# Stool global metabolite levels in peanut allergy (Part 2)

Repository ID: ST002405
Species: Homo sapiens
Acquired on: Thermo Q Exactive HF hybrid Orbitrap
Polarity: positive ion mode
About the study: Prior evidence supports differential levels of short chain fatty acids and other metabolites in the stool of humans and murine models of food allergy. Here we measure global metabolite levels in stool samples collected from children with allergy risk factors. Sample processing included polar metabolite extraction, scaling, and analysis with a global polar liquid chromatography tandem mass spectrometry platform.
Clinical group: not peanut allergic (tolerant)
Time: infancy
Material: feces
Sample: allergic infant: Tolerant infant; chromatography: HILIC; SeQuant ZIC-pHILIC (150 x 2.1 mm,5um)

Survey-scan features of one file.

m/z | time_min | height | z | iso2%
194.0648 | 3.99 | 1.5e5 | - | -
431.2768 | 3.99 | 1.4e5 | - | -
318.2009 | 3.99 | 1.4e5 | - | -
236.1847 | 3.99 | 1.4e5 | - | -
322.2206 | 3.99 | 1.2e5 | - | -
161.1005 | 3.99 | 1.1e5 | - | -
625.4421 | 3.99 | 1.1e5 | - | -
304.1642 | 3.99 | 1.1e5 | - | -
96.2276 | 3.99 | 8.9e4 | - | -
302.1737 | 4.01 | 5.4e5 | - | -
257.1724 | 4.01 | 3.6e5 | - | -
348.0341 | 4.01 | 3.2e5 | - | -
142.1060 | 4.01 | 2.2e5 | - | -
391.1217 | 4.01 | 1.8e5 | - | -
261.1438 | 4.01 | 1.5e5 | - | -
131.1181 | 4.01 | 1.5e5 | - | -
238.1273 | 4.01 | 1.4e5 | - | -
234.1344 | 4.01 | 1.4e5 | - | -
234.0762 | 4.01 | 1.3e5 | - | -
261.0955 | 4.04 | 3.7e5 | - | -
144.0657 | 4.04 | 2.5e5 | - | -
360.1905 | 4.04 | 1.1e5 | - | -
273.1817 | 4.07 | 5.7e5 | - | -
163.1331 | 4.07 | 3.1e5 | - | -
300.0853 | 4.07 | 2.8e5 | - | -
150.0585 | 4.07 | 2.8e5 | - | -
247.1119 | 4.07 | 2.6e5 | - | -
166.0321 | 4.07 | 2.2e5 | - | -
352.1761 | 4.07 | 2.0e5 | - | -
243.0838 | 4.07 | 2.0e5 | - | -
231.1331 | 4.07 | 1.9e5 | - | -
327.1775 | 4.07 | 9.8e4 | - | -
122.0580 | 4.09 | 5.5e5 | - | -
99.8572 | 4.09 | 3.3e5 | - | -
186.1130 | 4.09 | 3.1e5 | - | -
208.0972 | 4.09 | 3.0e5 | - | -
118.0866 | 4.09 | 2.9e5 | - | -
249.1273 | 4.09 | 2.3e5 | - | -
348.0370 | 4.09 | 2.1e5 | - | -
147.0443 | 4.09 | 1.9e5 | - | -
355.2642 | 4.09 | 1.7e5 | - | -
107.8753 | 4.09 | 1.3e5 | - | -
181.0972 | 4.09 | 1.1e5 | - | -
82.0658 | 4.09 | 8.3e4 | - | -
199.1941 | 4.11 | 5.7e5 | - | -
200.1418 | 4.11 | 5.0e5 | - | -
100.3137 | 4.11 | 3.5e5 | - | -
96.2224 | 4.11 | 2.0e5 | - | -
70.6942 | 4.11 | 1.8e5 | - | -
86.3610 | 4.11 | 1.8e5 | - | -
267.1340 | 4.11 | 1.5e5 | - | -
121.7818 | 4.11 | 1.1e5 | - | -
159.0627 | 4.11 | 8.5e4 | - | -
77.8161 | 4.11 | 8.4e4 | - | -
138.5619 | 4.11 | 8.4e4 | - | -
110.0603 | 4.13 | 5.1e5 | - | -
300.0877 | 4.13 | 2.9e5 | - | -
354.2843 | 4.13 | 2.9e5 | - | -
211.1076 | 4.13 | 2.3e5 | - | -
400.2328 | 4.13 | 2.3e5 | - | -
256.0756 | 4.13 | 2.2e5 | - | -
107.8801 | 4.13 | 2.0e5 | - | -
152.0708 | 4.13 | 1.9e5 | - | -
107.8777 | 4.13 | 1.2e5 | - | -
508.3614 | 4.13 | 1.1e5 | - | -
77.7594 | 4.13 | 1.0e5 | - | -
121.7840 | 4.13 | 9.5e4 | - | -
198.4779 | 4.13 | 9.1e4 | - | -
77.7936 | 4.13 | 8.8e4 | - | -
77.9416 | 4.13 | 8.5e4 | - | -
273.1794 | 4.16 | 5.0e5 | 1 | -
200.1407 | 4.16 | 4.0e5 | - | -
144.0658 | 4.16 | 3.6e5 | - | -
203.0910 | 4.16 | 3.3e5 | - | -
264.1429 | 4.16 | 3.2e5 | - | -
247.1102 | 4.16 | 2.6e5 | - | -
237.1228 | 4.16 | 2.4e5 | - | -
377.1064 | 4.16 | 2.3e5 | - | -
72.0814 | 4.16 | 2.2e5 | - | -
297.1373 | 4.16 | 2.0e5 | - | -
193.0973 | 4.16 | 1.1e5 | - | -
163.0840 | 4.16 | 1.1e5 | - | -
77.9402 | 4.16 | 9.7e4 | - | -
86.3639 | 4.16 | 8.5e4 | - | -
291.1381 | 4.18 | 4.9e5 | 1 | -
203.1383 | 4.18 | 3.6e5 | - | -
259.1639 | 4.18 | 3.4e5 | - | -
190.1074 | 4.18 | 3.3e5 | - | -
213.1602 | 4.18 | 2.3e5 | - | -
280.1743 | 4.18 | 9.2e4 | - | -
373.2712 | 4.18 | 9.0e4 | - | -
329.0038 | 4.18 | 8.8e4 | - | -
77.7607 | 4.18 | 8.3e4 | - | -
99.8394 | 4.20 | 5.8e5 | - | -
295.1637 | 4.20 | 4.7e5 | - | -
218.1577 | 4.20 | 3.2e5 | - | -
100.2959 | 4.20 | 2.8e5 | - | -
99.7646 | 4.20 | 2.1e5 | - | -
90.0919 | 4.23 | 5.5e5 | - | -
100.0650 | 4.23 | 4.0e5 | - | -
